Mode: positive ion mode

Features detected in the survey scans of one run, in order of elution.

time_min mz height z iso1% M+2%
11.92 100.421 1.4e1 - - -
11.92 108.909 9.1e0 - - -
11.92 261.859 6.1e0 - - -
11.92 135.927 6.1e0 - - -
11.94 182.963 3.6e1 - - -
11.94 119.962 1.8e1 - - -
11.94 660.485 1.2e1 - - -
11.94 118.960 1.2e1 - - -
11.94 252.859 1.1e1 - - -
11.94 174.956 9.1e0 - - -
11.95 140.952 3.4e1 - - -
11.95 313.910 1.3e1 - - -
11.95 176.954 9.1e0 - - -
11.95 630.468 7.1e0 - - -
11.97 245.881 2.5e1 - - -
11.97 616.465 1.9e1 - - -
11.97 297.075 1.9e1 - - -
11.97 153.125 1.4e1 - - -
11.97 259.851 7.1e0 - - -
11.99 100.957 3.2e1 - - -
12.00 295.889 1.2e1 - - -
12.00 183.921 1.1e1 - - -
12.00 178.995 1.1e1 - - -
12.02 572.436 3.5e1 - - -
12.02 297.084 2.1e1 - - -
12.04 101.070 2.4e1 - - -
12.04 125.963 1.8e1 - - -
12.04 124.962 1.3e1 - - -
12.04 108.962 1.1e1 - - -
12.04 361.785 4.1e0 - - -
12.06 391.279 1.6e1 - - -
12.06 542.418 1.1e1 - - -
12.06 246.879 4.8e0 - - -
12.09 142.991 2.5e1 - - -
12.09 454.362 1.8e1 - - -
12.09 366.317 1.6e1 - - -
12.09 189.930 1.6e1 - - -
12.09 379.299 1.5e1 - - -
12.09 153.130 1.3e1 - - -
12.09 223.984 9.1e0 - - -
